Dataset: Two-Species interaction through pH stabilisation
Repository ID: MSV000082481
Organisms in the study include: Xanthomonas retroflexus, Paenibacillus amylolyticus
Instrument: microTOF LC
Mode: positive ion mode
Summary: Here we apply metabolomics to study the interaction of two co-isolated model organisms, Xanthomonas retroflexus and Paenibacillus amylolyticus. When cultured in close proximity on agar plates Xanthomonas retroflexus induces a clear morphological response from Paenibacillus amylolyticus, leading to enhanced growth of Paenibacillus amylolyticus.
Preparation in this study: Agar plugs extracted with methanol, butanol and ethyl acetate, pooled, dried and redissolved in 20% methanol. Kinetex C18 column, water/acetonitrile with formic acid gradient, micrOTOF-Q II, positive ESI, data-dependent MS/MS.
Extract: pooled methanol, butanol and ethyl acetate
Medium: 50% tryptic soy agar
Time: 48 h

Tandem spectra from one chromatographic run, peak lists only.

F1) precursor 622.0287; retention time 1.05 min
269.9424	2
287.9523	2
289.9460	3
331.9572	3
393.9746	5
413.9760	3
415.9730	4
455.9843	4
475.9951	5
477.9889	6
540.0061	17
541.0073	4
558.0164	6
622.0312	100

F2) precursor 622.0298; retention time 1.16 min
269.9330	2
289.9440	3
331.9541	3
351.9600	2
393.9735	6
413.9792	4
415.9723	3
455.9866	3
475.9962	6
477.9864	7
540.0048	16
541.0094	3
558.0146	8
622.0304	100

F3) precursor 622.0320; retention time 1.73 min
274.9359	2
289.9457	3
331.9557	3
351.9602	2
393.9747	5
413.9760	4
415.9725	3
455.9891	4
475.9919	3
477.9888	7
540.0044	21
541.0052	2
558.0168	5
622.0285	100

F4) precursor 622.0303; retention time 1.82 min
269.9369	2
289.9408	2
331.9561	3
351.9607	2
353.9551	2
393.9681	6
413.9756	2
455.9902	3
475.9930	4
477.9876	6
540.0057	17
541.0087	2
558.0157	6
622.0293	100

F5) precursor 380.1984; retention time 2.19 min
112.0876	13
130.0511	12
183.1290	12
195.0803	7
200.1522	12
213.0893	13
227.1177	10
255.1112	16
272.1382	100
273.1418	13
315.1788	47
316.1789	12
358.1530	6
375.1822	35

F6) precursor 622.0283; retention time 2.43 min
171.0762	4
244.1344	2
331.9554	4
341.1854	2
351.9581	2
393.9727	5
413.9739	2
415.9742	4
455.9865	3
475.9956	5
477.9877	7
540.0060	17
558.0184	5
622.0314	100

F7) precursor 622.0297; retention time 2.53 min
171.0798	3
244.1335	3
287.9485	3
289.9476	3
331.9569	3
393.9719	3
413.9795	4
415.9764	3
455.9883	3
475.9952	4
477.9881	6
540.0092	17
558.0150	4
622.0309	100

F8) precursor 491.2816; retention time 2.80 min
120.0804	5
136.0770	30
183.1503	8
211.1468	10
229.1563	100
230.1589	16
233.1318	14
235.1445	13
236.1480	4
245.1310	30
246.1326	5
261.1252	7
263.1409	29
279.1389	5

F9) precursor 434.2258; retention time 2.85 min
110.0720	58
129.1033	53
176.1185	19
207.1513	18
217.1339	15
221.1403	16
226.1214	17
234.1287	19
244.1321	19
251.1523	24
263.1413	100
289.1600	16
337.1511	19
355.1651	18

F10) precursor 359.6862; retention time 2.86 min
120.0822	30
130.0524	11
147.0770	16
155.1195	46
158.0987	10
169.1357	16
201.1253	14
203.1237	100
227.1064	22
231.1168	20
244.1310	72
245.1333	11
251.1252	18
341.1833	10

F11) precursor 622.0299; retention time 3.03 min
171.0795	4
289.9466	3
331.9575	3
351.9665	2
393.9746	5
413.9822	4
415.9760	2
455.9905	4
475.9969	5
477.9879	6
540.0093	17
541.0059	3
558.0192	6
622.0334	100

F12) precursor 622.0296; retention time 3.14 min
171.0769	2
229.1508	2
289.9460	3
331.9557	3
351.9649	3
353.9573	2
393.9746	6
415.9765	3
455.9896	4
475.9941	4
477.9899	6
540.0073	17
558.0182	7
622.0307	100
